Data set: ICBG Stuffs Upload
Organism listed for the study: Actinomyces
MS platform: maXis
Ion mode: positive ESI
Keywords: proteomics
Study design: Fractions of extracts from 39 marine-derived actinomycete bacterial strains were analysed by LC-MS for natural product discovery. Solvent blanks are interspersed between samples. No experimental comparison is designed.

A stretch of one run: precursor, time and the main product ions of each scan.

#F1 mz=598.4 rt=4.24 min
main peaks (over 15%)	91.2 98.1 99.1 116.1 158.1 159.1 184.1 338.7
other peaks (up to 15%)	66.4 140.1 158.1 201.1 242.1 247.1 302.1 354.1 378.2 388.7 390.6 423.9 464.7 501.7

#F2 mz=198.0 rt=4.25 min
main peaks (over 15%)	91.7 102.0 108.0 121.0 122.9 130.3 130.7 132.0 132.6 134.9 139.0 140.0 140.9 141.0 143.9 151.0 157.0 159.0 166.9 175.0 176.0 177.0

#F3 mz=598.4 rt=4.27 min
main peaks (over 15%)	98.1 99.1 102.1 105.1 107.1 111.1 116.1 118.3 140.1 147.0 155.3 158.1 159.1 220.1 262.7 280.1 324.1 363.2 370.3 460.8 491.2 495.3

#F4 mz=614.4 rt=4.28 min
main peaks (over 15%)	78.7 98.1 113.1 116.1 126.3 127.1 144.1 158.1 159.1 191.0 197.1 216.1 265.1 330.2 352.2 411.2 444.8 461.4 462.8 471.3 536.2 536.9

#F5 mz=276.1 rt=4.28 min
main peaks (over 15%)	64.1 121.1 132.0 159.9 169.9 177.1 178.6 180.9 184.1 198.6 198.9 200.0 211.1 216.9 218.0 218.9 228.9 235.0 237.0 249.1 253.0 267.0

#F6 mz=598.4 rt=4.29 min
main peaks (over 15%)	46.3 69.3 90.3 98.1 102.1 105.8 113.1 116.1 144.1 158.1 159.1 186.1 205.1 251.1 264.1 273.1 300.1 313.2 350.2 355.1 438.2 556.5

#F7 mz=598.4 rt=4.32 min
main peaks (over 15%)	98.1 116.1 116.1 158.1 159.1
other peaks (up to 15%)	62.5 78.4 82.8 99.1 100.1 103.2 113.1 122.1 123.1 145.1 149.1 151.1 171.1 171.1 177.1 189.1 190.2

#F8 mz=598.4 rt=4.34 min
main peaks (over 15%)	158.1 159.1
other peaks (up to 15%)	45.7 79.3 109.1 116.1 122.1 147.0 158.0 172.1 203.2 251.7 272.2 273.2 358.2 375.6 405.2 427.3 449.4 464.2 563.0 564.6

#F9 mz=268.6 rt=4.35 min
main peaks (over 15%)	67.1 112.9 126.0 127.0 128.0 145.1 146.1 157.1 164.2 168.1 171.0 178.1 185.1 200.1 218.1 221.9 225.1 229.1 238.1 251.1 252.0 265.0

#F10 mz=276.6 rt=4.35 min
main peaks (over 15%)	51.5 63.8 69.0 95.1 149.9 164.6 167.9 171.0 190.0 192.1 196.0 201.0 202.3 203.0 216.9 218.9 226.4 235.0 236.0 247.1 250.1 267.0

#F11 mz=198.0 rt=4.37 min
main peaks (over 15%)	53.6 54.9 65.4 69.5 82.2 84.7 121.0 127.9 134.6 134.9 135.0 139.0 141.0 145.9 152.0 155.7 157.0 158.0 159.0 175.0 177.0 177.0

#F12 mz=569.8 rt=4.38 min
main peaks (over 15%)	109.1 116.1 157.9 158.1 165.1 171.1 209.1 295.1 301.2 343.4 345.0 363.3 381.5 398.1 403.7 424.2 436.8 465.3 493.8 505.4 509.1 546.0

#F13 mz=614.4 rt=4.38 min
main peaks (over 15%)	56.4 81.3 103.5 108.4 113.1 116.1 144.1 145.1 158.1 161.5 171.1 244.1 260.1 299.2 353.4 367.9 381.3 429.7 475.8 483.4 565.3 567.1

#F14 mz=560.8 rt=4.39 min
main peaks (over 15%)	102.1 112.0 113.1 144.1 145.1 158.1 158.1 165.1 184.1 195.0 201.1 202.1 243.1 244.1 316.0 360.1 375.8 388.2 401.9 402.1 443.8 456.2

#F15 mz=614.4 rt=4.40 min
main peaks (over 15%)	46.6 99.0 101.1 105.7 115.1 116.1 127.6 136.1 158.0 158.1 159.1 181.1 192.1 221.6 265.1 319.1 396.8 441.3 473.1 478.2 492.2 525.2

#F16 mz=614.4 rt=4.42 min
main peaks (over 15%)	65.7 98.1 99.1 102.0 102.4 116.1 117.1 134.1 158.1 190.1 192.1 192.2 246.1 297.2 317.1 321.0 393.8 446.2 496.4 506.3 530.3 530.5

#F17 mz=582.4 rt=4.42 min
main peaks (over 15%)	57.2 98.1 100.1 113.1 116.1 126.1 129.4 145.1 149.1 158.1 159.1 226.1 226.2 267.1 274.1 304.2 325.1 396.2 397.3 401.1 403.1 459.8

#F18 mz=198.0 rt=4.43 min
main peaks (over 15%)	45.1 48.5 51.4 61.0 91.9 98.3 101.0 107.0 121.0 122.9 136.2 139.0 141.0 142.0 154.9 157.0 159.0 160.9 175.0 177.0 188.3 195.0

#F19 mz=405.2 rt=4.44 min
main peaks (over 15%)	113.1 114.1 116.1 127.0 133.1 161.1 185.1 187.1 188.1 201.6 202.1 212.0 223.1 242.9 293.1 294.5 307.1 310.6 312.3 312.8 333.1 353.2

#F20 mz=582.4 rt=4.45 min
main peaks (over 15%)	92.7 98.1 116.1 121.1 144.1 155.1 156.1 158.1 159.1 191.1 222.1 254.2 307.2 336.7 374.2 374.8 402.8 422.8 441.2 451.6 464.2 548.2

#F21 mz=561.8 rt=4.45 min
main peaks (over 15%)	51.0 116.1 116.5 144.1 158.1 189.1 201.1 202.1 243.1 363.3 377.6 399.4 404.5 424.5 464.1 466.7 475.7 501.4 514.8 516.9 521.3 561.8

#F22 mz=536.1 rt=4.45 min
main peaks (over 15%)	156.0 233.1 240.1 247.2 251.1 269.2 273.1 307.1 308.0 316.1 334.8 338.1 373.2 390.4 395.2 396.8 417.7 433.1 449.8 493.6 500.9 530.9

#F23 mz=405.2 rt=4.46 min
main peaks (over 15%)	98.1 111.0 116.1 123.1 125.0 126.0 127.0 149.1 151.1 158.1 159.1 168.1 175.5 177.1 185.1 223.1 224.6 225.1 254.1 262.4 321.8 363.5

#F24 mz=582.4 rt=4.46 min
main peaks (over 15%)	46.9 78.2 100.1 116.1 120.8 140.7 158.1 158.1 159.1 165.5 183.1 227.1 242.1 290.6 310.9 355.7 358.7 440.2 450.7 452.8 504.7 563.7

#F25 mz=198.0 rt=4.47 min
main peaks (over 15%)	45.9 52.9 57.0 79.9 92.4 99.5 105.1 111.6 116.1 121.0 121.0 123.0 137.0 139.0 141.0 153.0 157.0 171.0 173.0 175.0 177.0 184.0

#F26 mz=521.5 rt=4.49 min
main peaks (over 15%)	86.2 103.0 116.1 126.1 136.1 144.1 158.1 160.1 232.5 245.9 321.9 322.0 339.5 349.7 353.0 357.9 419.3 434.0 455.3 455.8 465.7 512.1

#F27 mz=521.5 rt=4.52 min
main peaks (over 15%)	112.1 151.0 153.0 159.1 167.8 228.6 246.5 247.9 255.1 309.8 310.5 336.1 339.5 340.9 343.7 348.5 352.2 386.5 386.8 395.5 474.8 481.9

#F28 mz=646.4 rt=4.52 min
main peaks (over 15%)	86.5 106.7 116.1 130.1 137.1 153.4 158.1 165.1 178.1 243.1 259.1 260.6 303.1 333.2 401.2 448.2 457.8 514.2 545.3 549.3 628.4 632.8

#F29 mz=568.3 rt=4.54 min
main peaks (over 15%)	78.5 99.1 116.1 116.1 117.1 125.1 137.1 144.1 158.1 183.1 242.1 317.2 350.2 388.3 408.2 424.2 436.1 439.7 453.2 469.9 472.3 504.5

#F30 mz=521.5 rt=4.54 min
main peaks (over 15%)	50.0 70.2 91.7 95.0 116.1 214.1 220.1 226.5 273.5 280.0 283.2 286.2 306.2 318.0 339.5 375.9 379.1 396.0 416.3 425.5 436.8 496.8

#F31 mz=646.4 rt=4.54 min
main peaks (over 15%)	96.1 98.1 102.1 118.2 154.1 158.1 171.1 178.1 179.1 229.1 248.2 259.1 285.2 304.2 311.7 354.1 411.3 428.0 433.2 507.3 517.2 533.3

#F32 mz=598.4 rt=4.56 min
main peaks (over 15%)	116.1 158.1
other peaks (up to 15%)	48.2 93.1 98.1 99.1 100.1 113.3 116.1 117.1 129.1 144.1 159.1 173.1 202.8 207.1 280.6 309.1 354.2 399.3 408.8 426.9

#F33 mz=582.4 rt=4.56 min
main peaks (over 15%)	46.5 67.6 98.1 98.1 116.1 116.1 139.0 158.1 159.1 214.3 289.6 301.1 309.2 319.1 335.2 346.2 390.2 424.1 464.2 468.2 470.8 554.3

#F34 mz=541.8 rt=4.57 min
main peaks (over 15%)	98.1 101.1 145.6 147.1 158.1 201.1 239.1 291.6 332.0 339.5 340.0 348.5 368.9 395.5 419.2 424.5 431.9 445.7 452.0 488.8 498.2 507.2

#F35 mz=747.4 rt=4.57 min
main peaks (over 15%)	49.4 65.9 80.4 99.1 116.1 131.1 136.1 158.1 159.1 161.1 186.1 187.1 261.1 266.2 384.6 405.1 440.2 470.8 524.8 536.7 688.2 712.3

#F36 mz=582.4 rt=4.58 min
main peaks (over 15%)	98.1 116.1 158.1 159.1
other peaks (up to 15%)	91.6 99.1 102.1 104.9 112.1 116.1 127.3 143.1 144.1 150.8 275.1 277.1 310.5 315.8 361.1 382.2 391.7 422.3

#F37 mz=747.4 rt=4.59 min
main peaks (over 15%)	98.1 116.1 116.1 119.5 139.5 158.1 159.1 173.2 191.1 201.2 209.1 374.1 390.2 391.2 439.2 440.2 464.2 490.3 495.7 575.8 637.3 656.4

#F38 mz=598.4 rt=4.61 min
main peaks (over 15%)	98.1 113.1 116.1 158.1 159.1 175.1
other peaks (up to 15%)	65.0 78.4 86.3 116.1 121.1 135.1 221.1 278.4 301.1 320.1 340.2 361.9 439.2 485.8 567.2 580.4

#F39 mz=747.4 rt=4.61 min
main peaks (over 15%)	116.1 158.1 727.7
other peaks (up to 15%)	59.9 65.3 98.1 117.1 128.1 159.1 242.1 261.1 286.1 295.1 338.7 382.2 396.2 428.7 497.7 503.8 517.3 716.0 747.0

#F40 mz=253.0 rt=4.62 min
main peaks (over 15%)	71.4 92.8 98.8 130.1 134.0 156.9 157.0 158.3 167.9 173.9 180.9 184.1 198.9 199.4 199.9 200.0 216.9 220.9 233.0 235.0 249.0 252.9

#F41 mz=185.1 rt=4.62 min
main peaks (over 15%)	89.0 109.0 116.0 116.9 121.0 121.9 125.0 134.0 134.0 136.9 143.0 149.0 153.0 157.0 160.9 164.0 177.0 177.1
other peaks (up to 15%)	98.0 134.9 171.0 175.0

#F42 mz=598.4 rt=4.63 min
main peaks (over 15%)	52.7 94.0 102.1 116.1 116.1 119.0 121.1 125.2 129.1 143.1 144.1 145.1 147.1 149.1 154.3 158.1 167.0 181.1 221.0 396.2 420.1 461.2

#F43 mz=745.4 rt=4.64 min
main peaks (over 15%)	70.8 114.7 116.1 127.1 158.1 726.3
other peaks (up to 15%)	70.2 98.1 114.4 128.1 129.9 222.3 271.1 306.1 317.1 325.2 363.7 428.8 430.8 432.7 536.3 713.3

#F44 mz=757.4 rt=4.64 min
main peaks (over 15%)	127.1 144.1 158.1 159.1 162.8 171.1 175.1 201.1 205.1 243.1 268.1 290.2 351.7 353.2 365.2 389.2 411.0 436.2 509.2 522.3 659.3 745.4

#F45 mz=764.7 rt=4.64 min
main peaks (over 15%)	65.2 96.5 98.6 116.1 116.1 126.9 139.5 140.1 158.1 171.1 184.1 189.1 197.2 203.1 216.1 242.1 254.1 343.1 411.2 469.2 638.8 762.9

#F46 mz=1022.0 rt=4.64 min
main peaks (over 15%)	158.1 159.1 187.6 202.1 202.1 211.1 224.3 228.1 243.1 260.1 283.1 290.2 341.2 467.3 472.2 597.8 603.3 689.8 703.9 837.6 854.0 900.1

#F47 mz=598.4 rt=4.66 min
main peaks (over 15%)	96.0 98.1 116.1 155.1 158.1 161.1 171.1 176.1 195.1 199.1 209.0 252.1 255.2 280.1 312.6 324.1 334.1 353.2 535.2 550.7 553.8 568.2

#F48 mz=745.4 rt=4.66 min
main peaks (over 15%)	116.1 116.1 158.1 159.1 693.1
other peaks (up to 15%)	129.1 143.1 144.1 151.1 212.1 230.1 244.1 256.1 271.1 301.1 318.2 383.2 400.3 405.1 493.7 499.4 516.3

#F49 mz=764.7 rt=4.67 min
main peaks (over 15%)	45.3 92.0 98.1 116.1 116.1 141.1 148.3 156.1 158.1 207.1 337.1 381.2 421.2 455.5 459.1 486.6 488.2 526.3 531.9 575.2 612.2 700.4

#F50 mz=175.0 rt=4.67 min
main peaks (over 15%)	48.4 63.9 76.0 83.5 107.0 116.0 116.9 134.0 138.9 140.0 141.1 143.0 148.0 152.9 157.0 159.0 159.0 175.0
other peaks (up to 15%)	98.0 158.3 158.4

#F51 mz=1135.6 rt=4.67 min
main peaks (over 15%)	57.3 74.8 76.9 158.1 159.1 226.1 291.9 376.1 387.2 396.2 416.3 581.4 628.3 728.3 733.3 811.7 830.4 832.4 933.1 942.3 955.4 1037.2

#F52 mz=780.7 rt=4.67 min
main peaks (over 15%)	78.0 116.1 116.1 158.1 171.1 207.0 221.1 240.1 242.1 244.1 323.5 358.2 377.1 435.1 472.2 477.2 570.7 651.3 666.7 692.4 706.9 746.8

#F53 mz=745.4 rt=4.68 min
main peaks (over 15%)	116.1 116.1 158.1
other peaks (up to 15%)	60.8 98.1 113.1 114.1 127.1 131.1 135.1 159.1 233.7 258.1 322.2 352.1 408.2 519.9 570.2 572.8 593.0 603.3 727.7

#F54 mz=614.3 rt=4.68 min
main peaks (over 15%)	90.8 98.1 113.1 114.1 140.5 158.1 161.1 169.1 171.1 174.1 174.1 189.1 191.1 203.1 207.1 234.1 263.1 306.1 389.6 489.2 496.2 608.3

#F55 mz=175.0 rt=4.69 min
main peaks (over 15%)	53.8 79.3 102.2 107.0 120.9 125.0 133.0 134.0 136.9 139.0 140.0 141.0 141.0 150.0 151.0 157.0 158.0 159.0 175.0
other peaks (up to 15%)	55.0 116.9 143.0

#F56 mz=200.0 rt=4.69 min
main peaks (over 15%)	45.6 67.1 114.0 117.4 121.0 122.9 128.1 131.1 139.0 139.9 139.9 141.0 157.0 158.0 158.1 159.0 168.0 173.0 175.0 176.0 177.0 186.9

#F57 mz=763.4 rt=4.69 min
main peaks (over 15%)	116.1 127.0 158.1 164.1 183.2 187.1 201.1 242.1 352.2 368.1 421.6 477.9 501.3 511.9 552.7 604.3 610.9 693.4 699.9 710.8 718.3 754.9

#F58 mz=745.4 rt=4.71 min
main peaks (over 15%)	104.9 116.9 117.1 129.1 158.0 158.1 161.1 185.1 212.1 242.1 302.1 322.3 403.6 470.2 475.2 494.2 564.3 569.3 633.3 636.4 637.8 743.4

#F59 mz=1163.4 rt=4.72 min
main peaks (over 15%)	120.1 122.1 153.1 189.1 195.1 207.1 226.1 242.1 255.1 257.5 273.1 274.1 310.3 363.1 481.1 535.8 709.8 872.3 914.0 945.6 1070.5 1092.9

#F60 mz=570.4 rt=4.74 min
main peaks (over 15%)	60.8 100.1 102.1 109.1 114.1 116.1 149.1 158.1 159.1 162.3 165.1 273.9 279.0 283.1 299.1 319.1 346.1 449.2 455.1 498.5 562.8 568.8

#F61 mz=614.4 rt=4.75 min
main peaks (over 15%)	46.5 89.5 98.1 111.0 113.1 116.1 125.4 136.1 144.1 157.9 158.1 159.1 161.1 171.1 174.1 201.1 271.7 323.2 380.5 466.8 471.5 494.1

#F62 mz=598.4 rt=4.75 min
main peaks (over 15%)	98.1 116.1 158.1 159.1
other peaks (up to 15%)	49.7 78.7 99.1 100.1 101.8 102.5 108.6 110.1 113.1 116.1 117.1 148.5 165.1 173.1 286.1 365.9 408.7 468.9

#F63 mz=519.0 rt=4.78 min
main peaks (over 15%)	97.6 114.5 116.1 156.1 158.1 159.1 165.1 201.1 208.5 216.1 216.6 220.6 257.1 281.1 302.6 319.9 360.1 367.9 394.2 416.6 433.9 516.7
